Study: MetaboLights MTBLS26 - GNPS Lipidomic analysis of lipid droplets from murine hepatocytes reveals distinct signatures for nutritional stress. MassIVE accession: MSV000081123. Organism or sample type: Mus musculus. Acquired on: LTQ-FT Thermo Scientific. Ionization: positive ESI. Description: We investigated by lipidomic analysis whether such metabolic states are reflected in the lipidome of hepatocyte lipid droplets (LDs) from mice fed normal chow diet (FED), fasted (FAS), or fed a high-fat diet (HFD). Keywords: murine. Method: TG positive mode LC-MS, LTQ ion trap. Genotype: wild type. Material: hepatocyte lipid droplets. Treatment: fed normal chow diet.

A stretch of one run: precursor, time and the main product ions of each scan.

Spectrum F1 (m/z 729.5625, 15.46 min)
<pre>
292.320  0.04
293.362  0.05
339.242  0.14
340.324  0.16
390.244  0.97
391.259  1.00
711.462  0.24
</pre>

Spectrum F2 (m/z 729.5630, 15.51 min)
<pre>
293.358  0.03
339.272  0.14
340.407  0.10
390.271  1.00
391.226  0.88
711.519  0.20
</pre>

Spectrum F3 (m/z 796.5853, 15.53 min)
<pre>
184.034  0.34
616.124  0.07
616.772  0.13
627.107  0.03
627.632  0.11
634.672  0.08
655.473  1.00
710.507  0.04
753.550  0.18
754.588  0.03
</pre>

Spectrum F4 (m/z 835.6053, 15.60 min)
<pre>
484.458  0.04
506.463  0.03
524.377  0.06
550.408  0.09
551.394  0.04
650.657  0.03
747.480  0.73
748.488  1.00
775.467  0.19
789.520  0.03
</pre>

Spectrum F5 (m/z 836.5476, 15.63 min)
<pre>
484.225  0.04
550.114  0.04
570.381  0.04
651.443  1.00
674.705  0.08
738.518  0.11
747.710  0.12
748.491  0.61
749.511  0.32
818.518  0.04
</pre>

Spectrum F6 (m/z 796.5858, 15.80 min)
<pre>
184.036  0.11
615.650  0.03
616.555  0.15
627.481  0.03
634.628  0.08
655.493  1.00
710.430  0.03
737.457  0.04
753.549  0.05
</pre>

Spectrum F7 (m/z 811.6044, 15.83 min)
<pre>
183.999  1.00
185.101  0.11
264.278  0.05
618.594  0.04
630.494  0.29
631.630  0.18
632.724  0.05
648.486  0.15
649.420  0.07
753.539  0.11
</pre>

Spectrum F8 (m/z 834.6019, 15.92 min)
<pre>
524.292  0.05
550.445  0.05
650.441  0.03
651.510  0.03
746.464  0.02
747.459  1.00
774.387  0.37
775.544  0.07
788.372  0.02
791.573  0.02
</pre>

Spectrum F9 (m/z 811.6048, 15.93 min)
<pre>
183.983  1.00
184.984  0.10
264.306  0.04
629.566  0.03
630.456  0.23
631.583  0.11
633.643  0.02
648.611  0.15
649.640  0.03
753.551  0.09
</pre>

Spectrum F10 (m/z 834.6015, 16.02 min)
<pre>
506.444  0.03
550.325  0.05
650.562  0.03
671.560  0.02
672.613  0.03
693.330  0.02
747.425  1.00
773.410  0.03
774.343  0.37
775.369  0.12
</pre>

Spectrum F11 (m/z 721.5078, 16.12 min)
<pre>
183.988  1.00
185.181  0.17
283.315  0.85
284.209  0.78
619.679  0.10
646.909  0.05
693.455  0.06
703.539  0.18
</pre>

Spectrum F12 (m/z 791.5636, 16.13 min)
<pre>
442.281  0.08
506.368  0.15
507.317  0.20
509.305  0.09
605.772  0.13
606.506  1.00
704.319  0.04
732.600  0.04
748.307  0.12
773.949  0.04
</pre>

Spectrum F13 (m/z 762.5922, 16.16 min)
<pre>
183.962  1.00
184.971  0.28
186.028  0.12
283.155  0.04
</pre>

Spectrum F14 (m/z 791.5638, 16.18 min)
<pre>
441.240  0.09
443.503  0.06
465.316  0.11
506.331  0.12
507.418  0.28
508.288  0.09
509.465  0.05
605.500  0.12
606.549  1.00
748.399  0.30
</pre>

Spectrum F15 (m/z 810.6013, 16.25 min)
<pre>
184.009  1.00
264.330  0.03
524.450  0.02
526.443  0.03
628.551  0.03
629.536  0.18
630.539  0.19
647.520  0.07
648.580  0.07
750.356  0.07
</pre>

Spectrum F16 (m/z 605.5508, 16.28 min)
<pre>
149.074  0.09
247.290  0.23
255.273  0.10
264.149  0.29
265.165  1.00
267.245  0.11
321.302  0.14
531.639  0.13
586.466  0.14
587.555  0.18
</pre>

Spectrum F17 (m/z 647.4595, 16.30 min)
<pre>
283.275  0.06
311.294  0.06
329.267  0.06
347.136  0.17
385.171  0.25
441.230  1.00
591.312  0.52
616.414  0.05
628.491  0.32
629.496  0.14
</pre>

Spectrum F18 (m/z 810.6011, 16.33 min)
<pre>
183.999  1.00
524.371  0.03
629.546  0.16
630.473  0.13
647.475  0.06
648.606  0.06
792.525  0.03
</pre>

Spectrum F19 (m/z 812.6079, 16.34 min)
<pre>
183.941  1.00
185.015  0.30
207.905  0.43
605.651  0.33
627.573  0.18
631.505  0.15
632.497  0.10
714.541  0.17
725.437  0.60
754.520  0.10
</pre>

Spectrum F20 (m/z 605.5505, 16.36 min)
<pre>
149.167  0.10
163.190  0.05
247.237  0.20
264.199  0.29
265.186  1.00
267.188  0.17
321.269  0.12
531.527  0.10
586.539  0.15
587.518  0.11
</pre>

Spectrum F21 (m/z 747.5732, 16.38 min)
<pre>
183.943  0.15
463.177  0.12
465.236  0.07
605.678  0.08
606.580  1.00
649.577  0.16
730.542  0.06
</pre>

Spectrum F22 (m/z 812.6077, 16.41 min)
<pre>
183.960  1.00
185.094  0.27
186.113  0.08
207.941  0.47
605.562  0.29
627.544  0.10
631.412  0.15
649.497  0.10
714.571  0.14
725.423  0.33
</pre>

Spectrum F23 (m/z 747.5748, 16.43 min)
<pre>
184.073  0.14
284.046  0.03
463.220  0.17
464.143  0.03
465.228  0.03
606.579  1.00
641.776  0.04
649.583  0.08
665.865  0.03
</pre>

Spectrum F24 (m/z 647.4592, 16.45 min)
<pre>
291.054  0.07
329.114  0.08
347.121  0.14
385.138  0.23
441.179  1.00
535.386  0.07
591.327  0.53
616.563  0.06
628.480  0.28
629.472  0.14
</pre>

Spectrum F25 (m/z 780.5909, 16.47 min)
<pre>
265.228  0.03
294.286  0.10
389.342  0.33
390.370  0.03
392.191  1.00
600.577  0.09
618.595  0.02
721.492  0.25
737.467  0.04
762.516  0.17
</pre>

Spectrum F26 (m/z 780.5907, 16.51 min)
<pre>
264.228  0.04
275.046  0.03
389.367  0.27
392.265  1.00
525.929  0.04
597.408  0.03
720.687  0.03
721.553  0.17
737.573  0.11
762.482  0.10
</pre>

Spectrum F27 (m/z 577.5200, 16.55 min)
<pre>
135.121  0.14
148.984  0.13
239.101  0.29
247.267  0.34
265.159  1.00
292.246  0.17
313.300  0.28
321.372  0.16
558.590  0.10
559.427  0.16
</pre>

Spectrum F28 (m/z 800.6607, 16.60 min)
<pre>
512.456  0.20
533.455  0.06
558.546  0.21
638.778  0.09
672.042  0.14
672.595  0.24
711.860  0.19
714.909  0.07
741.547  0.36
757.476  1.00
</pre>

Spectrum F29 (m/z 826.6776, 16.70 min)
<pre>
496.679  0.15
515.502  0.14
516.505  0.15
572.273  0.07
685.593  0.16
703.770  0.20
708.455  0.08
758.549  1.00
782.590  0.20
783.496  0.72
</pre>

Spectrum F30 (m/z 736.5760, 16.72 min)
<pre>
183.982  1.00
185.000  0.33
185.947  0.14
</pre>

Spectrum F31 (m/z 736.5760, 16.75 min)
<pre>
184.001  1.00
184.969  0.29
185.982  0.13
</pre>

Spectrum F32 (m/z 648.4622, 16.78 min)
<pre>
291.057  0.07
329.127  0.08
347.125  0.14
385.166  0.23
386.173  0.06
441.211  1.00
442.225  0.26
535.373  0.04
591.346  0.49
592.370  0.19
</pre>

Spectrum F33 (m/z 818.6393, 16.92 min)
<pre>
184.220  0.04
323.322  0.07
371.344  0.12
478.337  0.70
562.294  0.42
731.460  0.07
759.307  0.09
772.600  1.00
775.478  0.08
800.313  0.06
</pre>

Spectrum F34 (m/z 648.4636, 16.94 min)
<pre>
291.053  0.07
329.116  0.08
347.100  0.17
385.173  0.24
386.181  0.06
441.186  1.00
442.211  0.27
535.312  0.04
591.328  0.50
592.341  0.20
</pre>

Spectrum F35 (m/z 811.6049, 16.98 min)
<pre>
183.950  1.00
185.035  0.18
527.332  0.04
630.587  0.32
631.554  0.35
632.581  0.13
648.455  0.16
649.581  0.22
751.864  0.04
793.628  0.03
</pre>

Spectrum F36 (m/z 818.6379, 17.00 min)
<pre>
371.455  0.07
477.940  0.17
478.444  0.79
551.771  0.07
562.180  0.62
594.680  0.06
758.547  0.13
772.555  1.00
774.447  0.08
775.564  0.16
</pre>

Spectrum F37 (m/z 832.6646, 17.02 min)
<pre>
478.343  0.05
649.593  0.13
652.640  0.41
653.681  0.05
670.568  0.54
671.677  0.13
772.548  0.07
773.382  1.00
814.671  0.20
815.728  0.09
</pre>

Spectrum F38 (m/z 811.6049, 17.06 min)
<pre>
183.945  1.00
185.133  0.17
264.240  0.12
619.451  0.04
630.491  0.62
631.628  0.39
633.640  0.03
648.566  0.24
649.655  0.14
667.633  0.04
</pre>

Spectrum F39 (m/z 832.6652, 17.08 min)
<pre>
649.458  0.09
652.545  0.33
653.590  0.10
670.623  0.46
671.713  0.13
745.518  0.07
772.592  0.06
773.443  1.00
814.639  0.32
815.738  0.10
</pre>

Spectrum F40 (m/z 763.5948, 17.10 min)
<pre>
183.961  1.00
185.067  0.41
186.006  0.30
187.060  0.04
485.228  0.03
619.484  0.06
</pre>

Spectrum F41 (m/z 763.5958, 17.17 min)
<pre>
183.963  1.00
184.972  0.35
186.081  0.28
187.104  0.02
485.379  0.03
509.451  0.03
578.574  0.02
619.439  0.06
</pre>

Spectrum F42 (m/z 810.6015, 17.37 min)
<pre>
183.984  0.64
497.533  0.03
553.432  0.05
627.764  0.03
630.506  1.00
632.658  0.11
648.465  0.45
723.548  0.03
750.396  0.09
751.445  0.24
</pre>

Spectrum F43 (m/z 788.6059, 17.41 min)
<pre>
184.052  1.00
185.071  0.32
186.000  0.12
364.139  0.04
460.408  0.03
507.379  0.03
533.779  0.04
644.615  0.06
660.272  0.02
730.433  0.16
</pre>

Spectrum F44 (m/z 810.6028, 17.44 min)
<pre>
183.932  0.44
264.281  0.14
384.475  0.05
464.553  0.02
618.480  0.04
630.482  1.00
632.626  0.12
648.634  0.39
750.374  0.10
751.457  0.18
</pre>

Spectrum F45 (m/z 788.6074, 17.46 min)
<pre>
183.955  1.00
184.993  0.24
185.985  0.09
351.221  0.02
644.489  0.11
730.483  0.04
771.710  0.04
</pre>

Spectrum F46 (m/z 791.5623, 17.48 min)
<pre>
311.210  1.00
462.507  0.23
463.221  0.17
464.229  0.15
510.528  0.28
533.638  0.17
534.454  0.35
645.533  0.22
646.497  0.27
647.468  0.46
</pre>

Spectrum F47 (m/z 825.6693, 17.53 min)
<pre>
398.364  0.03
486.416  0.08
521.506  0.07
541.507  0.08
543.182  0.04
663.864  0.07
684.686  0.10
699.545  0.04
757.563  1.00
766.684  0.08
</pre>

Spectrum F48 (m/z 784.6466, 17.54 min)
<pre>
311.321  0.04
439.448  0.18
463.491  0.03
599.448  0.03
601.538  0.10
623.576  0.05
724.524  0.12
725.334  1.00
767.555  0.08
</pre>

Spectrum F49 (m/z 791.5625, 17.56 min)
<pre>
462.500  0.13
485.416  0.12
508.684  0.14
509.326  0.15
533.664  0.16
534.495  0.92
535.312  0.32
606.542  0.39
646.409  0.43
647.445  1.00
</pre>

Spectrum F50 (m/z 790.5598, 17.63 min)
<pre>
284.331  0.17
461.293  0.36
486.501  0.15
509.418  0.28
510.462  0.21
533.451  0.54
534.404  0.65
605.594  0.65
645.480  0.70
646.514  1.00
</pre>

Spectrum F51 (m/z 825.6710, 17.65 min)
<pre>
500.596  0.05
509.495  0.05
644.952  0.04
713.545  0.02
756.778  0.12
757.537  1.00
787.858  0.04
808.132  0.08
</pre>

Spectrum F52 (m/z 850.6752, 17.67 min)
<pre>
283.221  0.04
484.397  0.23
494.305  0.02
512.457  0.03
566.280  0.08
670.622  0.05
688.657  0.06
782.405  1.00
790.513  0.03
832.580  0.08
</pre>

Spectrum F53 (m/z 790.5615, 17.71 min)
<pre>
183.978  0.24
283.297  0.19
351.287  0.30
462.390  0.22
510.423  0.27
533.368  0.73
534.472  0.56
605.378  0.62
645.407  0.74
646.406  1.00
</pre>

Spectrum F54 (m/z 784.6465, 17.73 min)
<pre>
293.253  0.10
439.363  0.42
463.529  0.11
511.596  0.06
601.495  0.13
623.473  0.11
724.400  0.12
725.405  1.00
740.634  0.04
767.561  0.09
</pre>

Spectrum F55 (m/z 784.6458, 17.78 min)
<pre>
283.285  0.09
293.243  0.07
439.358  0.65
463.383  0.26
511.286  0.17
601.400  0.15
623.486  0.15
724.489  0.32
725.461  1.00
767.641  0.39
</pre>

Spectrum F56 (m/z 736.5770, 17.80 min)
<pre>
183.967  1.00
184.980  0.30
185.980  0.12
</pre>

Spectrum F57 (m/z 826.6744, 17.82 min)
<pre>
544.636  0.07
604.224  0.17
702.364  0.05
739.455  0.05
758.496  1.00
777.137  0.23
779.926  0.29
782.545  0.05
783.530  0.33
</pre>

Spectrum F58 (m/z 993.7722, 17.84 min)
<pre>
267.240  0.05
285.167  0.03
293.324  0.07
364.344  0.14
390.395  0.15
648.515  0.25
674.440  1.00
676.436  0.03
925.279  0.03
976.588  0.27
</pre>

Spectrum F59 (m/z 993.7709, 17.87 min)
<pre>
267.223  0.08
285.221  0.04
311.165  0.02
364.360  0.08
390.305  0.20
648.429  0.31
674.426  1.00
925.438  0.03
958.768  0.02
976.588  0.29
</pre>

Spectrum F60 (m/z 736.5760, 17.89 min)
<pre>
183.978  1.00
184.944  0.32
186.021  0.15
718.396  0.03
</pre>

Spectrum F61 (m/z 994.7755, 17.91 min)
<pre>
267.201  0.07
364.323  0.12
390.374  0.28
391.311  0.10
648.527  0.17
649.442  0.33
674.457  0.69
675.549  1.00
976.543  0.07
977.636  0.69
</pre>

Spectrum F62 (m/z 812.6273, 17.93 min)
<pre>
184.010  0.66
207.968  0.28
605.549  0.26
627.586  0.12
631.575  1.00
632.617  0.40
649.422  0.52
650.604  0.27
714.442  0.10
725.213  0.22
</pre>

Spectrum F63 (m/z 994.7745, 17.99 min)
<pre>
267.235  0.06
364.202  0.10
390.263  0.19
391.330  0.12
648.428  0.27
649.560  0.27
674.419  0.60
675.439  1.00
976.721  0.06
977.632  0.49
</pre>

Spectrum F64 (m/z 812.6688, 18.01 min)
<pre>
184.051  0.87
208.021  0.57
605.553  0.30
627.617  0.16
630.576  0.23
631.512  0.87
632.455  1.00
649.682  0.27
650.582  0.49
725.384  0.26
</pre>

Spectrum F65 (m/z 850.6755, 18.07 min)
<pre>
484.346  0.23
485.362  0.03
512.405  0.04
566.324  0.08
670.607  0.07
688.669  0.11
689.642  0.03
782.573  0.35
832.615  0.09
850.669  1.00
</pre>

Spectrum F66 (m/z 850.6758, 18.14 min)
<pre>
484.339  1.00
485.526  0.10
512.276  0.12
566.315  0.20
670.665  0.30
688.632  0.42
689.538  0.07
782.504  0.91
832.629  0.21
833.899  0.06
</pre>

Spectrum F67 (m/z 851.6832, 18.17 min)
<pre>
484.263  0.99
485.334  0.28
512.418  0.21
567.351  0.17
670.493  0.21
688.621  0.40
689.682  0.40
783.588  1.00
833.747  0.33
850.073  0.29
</pre>

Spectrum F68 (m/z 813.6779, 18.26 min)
<pre>
183.987  1.00
185.100  0.41
208.056  0.53
509.383  0.23
606.562  0.44
628.598  0.19
631.895  0.19
669.591  0.28
726.529  0.45
754.562  0.16
</pre>

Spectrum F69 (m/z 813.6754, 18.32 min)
<pre>
184.070  1.00
208.009  1.00
509.442  0.19
632.789  0.19
633.692  0.47
650.575  0.16
656.165  0.21
669.605  0.24
726.358  0.43
795.684  0.43
</pre>

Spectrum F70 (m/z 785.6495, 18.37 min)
<pre>
293.192  0.11
311.227  0.23
312.266  0.26
439.285  0.89
440.456  1.00
463.403  0.14
464.408  0.26
512.393  0.22
624.455  0.35
768.420  0.78
</pre>

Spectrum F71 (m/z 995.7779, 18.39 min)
<pre>
365.306  0.10
390.350  0.11
391.326  0.14
649.391  0.36
650.357  0.22
674.519  0.39
675.500  0.84
676.451  1.00
977.793  0.10
978.726  0.68
</pre>

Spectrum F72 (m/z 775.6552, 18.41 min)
<pre>
183.982  1.00
185.087  0.16
311.364  0.07
337.182  0.05
458.273  0.04
562.545  0.05
631.576  0.24
634.472  0.25
735.447  0.25
757.598  0.14
</pre>

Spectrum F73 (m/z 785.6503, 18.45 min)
<pre>
294.268  0.18
311.284  0.22
312.310  0.10
439.393  0.74
440.339  1.00
464.352  0.19
511.354  0.12
512.416  0.20
624.545  0.27
768.478  0.55
</pre>

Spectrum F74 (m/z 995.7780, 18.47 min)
<pre>
364.377  0.09
365.389  0.10
390.342  0.12
391.379  0.16
649.500  0.28
650.510  0.21
674.432  0.27
675.418  1.00
676.407  0.92
978.578  0.79
</pre>

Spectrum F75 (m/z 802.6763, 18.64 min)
<pre>
218.997  0.28
478.324  0.16
480.364  0.05
509.326  0.11
574.273  0.04
657.636  0.05
727.909  0.05
759.456  1.00
760.818  0.05
</pre>

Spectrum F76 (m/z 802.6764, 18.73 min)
<pre>
253.044  0.09
353.326  0.10
359.273  0.05
414.364  0.05
503.364  0.05
545.455  0.06
744.567  0.27
756.727  0.05
759.648  1.00
760.865  0.10
</pre>

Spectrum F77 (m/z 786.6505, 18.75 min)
<pre>
184.072  1.00
287.200  0.09
439.255  0.23
440.296  0.25
441.269  0.23
465.335  0.33
513.428  0.15
624.970  0.09
625.478  0.31
769.458  0.45
</pre>

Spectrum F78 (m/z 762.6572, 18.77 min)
<pre>
184.071  1.00
185.149  0.14
311.236  0.05
440.477  0.05
463.388  0.02
506.350  0.04
600.594  0.05
601.376  0.17
745.543  0.05
</pre>

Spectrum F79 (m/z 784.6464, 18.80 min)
<pre>
267.324  0.03
293.272  0.10
311.332  0.21
313.234  0.08
390.458  0.03
439.248  1.00
511.463  0.19
623.533  0.20
725.365  0.12
767.414  0.24
</pre>

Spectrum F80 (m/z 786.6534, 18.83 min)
<pre>
183.967  1.00
313.233  0.13
439.354  0.40
440.335  0.70
441.290  0.41
465.418  0.48
487.322  0.18
513.391  0.18
625.519  0.38
769.446  0.81
</pre>

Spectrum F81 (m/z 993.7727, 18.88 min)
<pre>
267.145  0.06
285.249  0.04
293.134  0.03
311.166  0.03
364.263  0.12
390.246  0.17
648.391  0.32
673.476  0.07
674.400  1.00
976.633  0.35
</pre>

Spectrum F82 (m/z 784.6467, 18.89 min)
<pre>
201.148  0.04
223.122  0.03
293.342  0.12
311.266  0.22
313.165  0.04
439.254  1.00
511.460  0.10
623.427  0.15
725.448  0.05
767.365  0.22
</pre>

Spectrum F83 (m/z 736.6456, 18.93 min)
<pre>
284.181  0.10
439.348  0.34
463.360  0.68
465.525  0.12
575.425  1.00
</pre>

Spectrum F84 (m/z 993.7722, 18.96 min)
<pre>
267.147  0.07
285.279  0.03
311.244  0.03
364.246  0.11
390.254  0.16
648.404  0.31
673.544  0.04
674.430  1.00
976.146  0.08
976.690  0.25
</pre>

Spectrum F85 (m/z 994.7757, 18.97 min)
<pre>
267.157  0.07
285.155  0.03
364.241  0.11
390.282  0.17
648.412  0.29
649.411  0.03
674.455  1.00
675.453  0.17
976.590  0.26
977.483  0.10
</pre>

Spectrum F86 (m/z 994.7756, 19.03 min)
<pre>
267.178  0.08
293.191  0.03
364.246  0.11
390.288  0.17
648.396  0.29
649.457  0.06
674.420  1.00
675.393  0.23
976.587  0.27
977.509  0.14
</pre>

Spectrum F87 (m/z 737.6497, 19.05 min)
<pre>
185.115  0.21
425.500  0.10
440.491  0.34
463.548  0.13
464.310  0.46
575.182  0.04
575.779  0.11
576.569  1.00
719.909  0.12
720.545  0.04
</pre>

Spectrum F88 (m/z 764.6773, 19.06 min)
<pre>
184.051  0.35
185.000  0.05
309.364  0.04
327.273  0.12
439.319  0.09
461.510  0.22
509.370  0.74
535.818  0.04
621.397  1.00
</pre>

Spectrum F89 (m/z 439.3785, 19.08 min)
<pre>
109.031  0.46
111.074  0.08
122.982  0.28
125.088  0.06
126.952  1.00
137.037  0.20
151.084  0.11
165.177  0.08
221.108  0.15
239.141  0.85
</pre>

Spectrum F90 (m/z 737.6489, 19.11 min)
<pre>
184.091  0.03
439.381  0.44
440.355  0.54
457.455  0.03
463.374  0.33
464.388  0.59
575.647  0.11
576.549  1.00
720.446  0.24
</pre>

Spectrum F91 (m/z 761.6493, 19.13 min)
<pre>
183.952  1.00
185.127  0.10
203.232  0.03
270.313  0.04
287.226  0.03
439.364  0.16
440.462  0.31
488.314  0.03
600.525  0.05
744.287  0.16
</pre>

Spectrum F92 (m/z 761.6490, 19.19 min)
<pre>
183.936  1.00
184.978  0.11
287.285  0.24
288.255  0.12
351.260  0.07
439.327  0.38
440.416  0.75
488.332  0.16
600.537  0.29
744.398  0.30
</pre>

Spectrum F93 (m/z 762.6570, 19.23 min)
<pre>
183.971  1.00
289.292  0.05
439.389  0.06
440.397  0.10
441.381  0.06
463.423  0.18
465.510  0.12
489.383  0.07
601.548  0.29
745.509  0.34
</pre>

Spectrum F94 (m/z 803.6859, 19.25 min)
<pre>
439.408  0.13
463.324  1.00
465.501  0.14
533.426  0.46
547.316  0.18
575.472  0.38
659.544  0.20
757.597  0.36
775.312  0.15
787.280  0.26
</pre>

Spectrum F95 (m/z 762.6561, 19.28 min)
<pre>
183.964  1.00
439.425  0.07
440.420  0.19
441.437  0.08
463.417  0.28
465.371  0.16
489.273  0.05
601.552  0.41
727.589  0.04
745.417  0.42
</pre>

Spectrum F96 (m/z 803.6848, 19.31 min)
<pre>
319.083  0.14
439.447  0.17
463.450  0.70
533.269  0.39
575.543  1.00
637.370  0.16
659.581  0.29
757.602  0.43
760.005  0.14
791.685  0.12
</pre>

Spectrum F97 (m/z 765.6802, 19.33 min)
<pre>
313.250  0.08
327.168  0.08
439.415  0.11
461.295  0.36
487.342  0.05
509.288  1.00
599.498  0.06
621.429  0.88
</pre>

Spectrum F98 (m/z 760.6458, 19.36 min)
<pre>
183.968  0.23
201.128  0.02
269.149  0.16
287.129  0.26
313.292  0.05
439.312  1.00
487.291  0.20
599.445  0.18
725.335  0.03
743.364  0.33
</pre>

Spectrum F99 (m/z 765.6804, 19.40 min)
<pre>
313.286  0.09
327.274  0.09
439.393  0.09
461.258  0.39
487.319  0.05
509.319  1.00
599.364  0.07
621.457  0.91
</pre>

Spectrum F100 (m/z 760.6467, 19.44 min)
<pre>
183.972  1.00
185.196  0.04
269.184  0.18
287.203  0.30
313.320  0.07
439.318  0.95
463.402  0.02
487.443  0.25
599.601  0.11
743.247  0.28
</pre>
